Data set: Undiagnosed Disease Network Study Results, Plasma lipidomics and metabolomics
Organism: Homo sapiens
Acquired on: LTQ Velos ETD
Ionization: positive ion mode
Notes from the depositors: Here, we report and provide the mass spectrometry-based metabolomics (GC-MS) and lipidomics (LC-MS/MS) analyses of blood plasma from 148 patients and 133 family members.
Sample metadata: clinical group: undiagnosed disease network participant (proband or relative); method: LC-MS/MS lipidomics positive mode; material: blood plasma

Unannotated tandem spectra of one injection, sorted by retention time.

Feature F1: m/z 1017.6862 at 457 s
104.107/154,
125.000/24,
184.073/999,
478.329/42,
496.340/248,
522.356/59

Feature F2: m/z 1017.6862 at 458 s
478.330/185,
496.307/999,
504.420/119,
510.441/90,
522.323/999,
536.356/52,
625.453/394,
679.522/78,
958.852/21

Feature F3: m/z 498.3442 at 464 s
104.128/56,
105.105/22,
184.065/181,
185.056/82,
186.062/64,
478.432/52,
479.364/159,
480.355/999

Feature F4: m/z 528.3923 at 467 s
104.107/380,
184.073/999,
510.383/91,
528.394/320

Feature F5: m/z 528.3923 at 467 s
184.082/266,
510.376/302,
511.400/999

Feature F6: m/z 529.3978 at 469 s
104.107/389,
105.110/83,
184.073/999,
185.077/235,
347.336/25,
512.392/110

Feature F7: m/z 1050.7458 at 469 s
104.107/569,
125.000/30,
184.073/999,
258.110/34,
504.345/96,
511.389/100,
522.355/512,
529.399/518

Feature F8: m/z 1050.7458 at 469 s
504.393/147,
511.435/167,
522.388/960,
523.438/20,
528.669/52,
529.431/999,
536.420/68,
543.489/62,
625.498/279,
632.567/291,
991.746/24

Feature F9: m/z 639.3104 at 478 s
337.023/33,
338.027/29,
339.029/24,
393.085/44,
394.089/77,
395.092/73,
470.119/22,
471.123/25,
525.181/22,
526.183/149,
527.186/305,
582.246/233,
583.249/999,
639.312/152

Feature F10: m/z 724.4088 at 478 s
109.097/33,
128.841/36,
219.966/35,
275.693/38,
307.253/31,
334.671/38,
377.019/40,
393.090/59,
452.502/36,
471.101/44,
525.182/100,
568.759/34,
581.242/999,
585.271/33,
619.052/34,
637.304/429,
660.126/55,
679.719/38

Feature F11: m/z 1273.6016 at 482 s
469.123/29,
525.179/146,
581.225/432,
637.294/999

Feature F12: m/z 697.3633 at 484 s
637.239/999,
638.248/380,
659.352/145,
660.210/35,
688.403/57

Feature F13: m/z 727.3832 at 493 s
113.106/28,
122.049/28,
127.125/30,
212.070/27,
256.255/27,
275.053/38,
313.124/50,
322.370/29,
336.107/32,
369.183/336,
381.871/30,
525.158/43,
557.204/173,
613.269/780,
660.227/27,
669.331/999,
699.910/30,
727.385/79

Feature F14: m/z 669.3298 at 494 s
181.027/189,
189.032/33,
227.047/32,
245.094/78,
283.110/122,
313.121/309,
314.124/24,
339.173/31,
353.188/28,
369.183/999,
370.187/113,
383.199/35,
501.145/39,
557.208/542,
558.210/84,
613.271/928,
614.274/177,
669.333/426

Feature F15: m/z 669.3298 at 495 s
369.164/109,
557.185/114,
613.264/999

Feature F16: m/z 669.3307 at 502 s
181.026/180,
189.031/32,
227.047/28,
245.094/72,
283.110/105,
313.120/288,
339.172/26,
353.188/24,
369.182/999,
383.198/30,
501.145/31,
557.206/529,
613.269/967,
669.332/432

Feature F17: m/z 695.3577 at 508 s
381.380/142,
506.489/156,
592.409/232,
610.248/432,
611.200/359,
613.293/532,
635.326/864,
636.350/292,
637.454/999,
639.337/353,
651.524/147,
659.435/256,
660.337/141,
663.563/141,
676.479/280,
677.402/384,
678.503/161,
686.446/249

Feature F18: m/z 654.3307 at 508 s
128.954/563,
164.920/837,
168.192/266,
184.074/697,
424.298/287,
511.532/999,
569.298/646,
569.367/884,
577.472/267,
604.861/297,
630.471/295,
637.407/575

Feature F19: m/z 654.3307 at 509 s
511.564/23,
558.326/21,
569.296/376,
572.380/51,
573.305/22,
596.496/103,
598.377/47,
620.418/25,
636.558/145,
637.362/999

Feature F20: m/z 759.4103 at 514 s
184.073/77,
189.030/21,
241.062/91,
245.094/165,
301.157/31,
401.208/999,
677.399/32,
701.359/131

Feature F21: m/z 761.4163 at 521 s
114.880/121,
128.954/403,
164.921/559,
184.073/731,
245.096/201,
290.113/111,
311.042/107,
345.949/111,
401.206/637,
402.212/963,
403.214/707,
446.223/123,
543.316/418,
641.409/578,
677.294/259,
679.417/999,
703.362/193

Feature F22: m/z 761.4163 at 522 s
543.336/84,
641.496/81,
663.553/28,
676.436/54,
677.343/30,
679.484/181,
701.371/39,
702.398/167,
703.390/999,
743.523/80

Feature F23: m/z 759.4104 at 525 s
98.873/30,
128.953/59,
149.044/41,
164.920/40,
167.900/31,
171.888/37,
184.073/270,
241.062/87,
245.093/202,
273.741/33,
283.263/132,
301.156/36,
401.208/999,
419.413/38,
496.827/32,
660.088/41,
677.401/95,
701.363/159

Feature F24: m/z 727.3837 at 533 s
164.995/99,
488.281/90,
492.590/129,
496.438/93,
546.389/155,
573.538/85,
622.370/163,
624.419/295,
641.559/96,
645.409/413,
657.919/142,
667.631/107,
668.432/250,
669.509/999,
682.693/102,
690.818/122,
708.752/143,
709.826/93

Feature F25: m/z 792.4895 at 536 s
485.211/280,
513.122/208,
514.261/150,
628.289/109,
673.315/123,
689.308/244,
707.331/999,
708.165/323,
710.144/292,
711.316/951,
732.263/808,
733.409/343,
734.423/335,
735.458/308,
756.419/158,
773.924/118,
774.647/329,
775.457/240

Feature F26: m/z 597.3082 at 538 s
195.142/54,
318.391/91,
387.202/52,
403.426/150,
404.395/258,
497.392/122,
512.363/70,
515.264/134,
536.801/93,
537.449/54,
538.448/91,
539.388/151,
541.385/84,
544.446/97,
553.490/48,
561.555/61,
578.585/327,
579.457/999

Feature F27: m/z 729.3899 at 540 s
371.307/74,
547.396/96,
565.244/143,
609.462/65,
626.246/133,
631.409/57,
637.291/53,
644.386/999,
645.362/64,
647.249/485,
653.319/100,
668.155/91,
669.419/134,
670.334/380,
671.246/363,
684.741/78,
693.268/72,
711.415/212

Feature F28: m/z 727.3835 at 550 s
184.050/144,
219.195/116,
327.139/452,
504.248/90,
524.428/290,
525.360/191,
526.349/154,
546.257/181,
610.442/88,
624.256/166,
651.462/159,
654.972/110,
667.412/124,
668.468/664,
669.468/999,
675.838/88,
700.528/111,
709.601/347

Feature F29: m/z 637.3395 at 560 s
165.031/133,
229.099/24,
239.083/21,
241.063/69,
297.125/121,
353.187/961,
393.086/24,
525.149/26,
525.220/241,
581.200/48,
581.282/977,
637.342/999

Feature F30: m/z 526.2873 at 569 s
104.107/48,
167.980/239,
184.073/100,
185.077/28,
185.990/23,
423.305/26,
465.235/999,
482.378/56,
483.246/43,
526.288/749
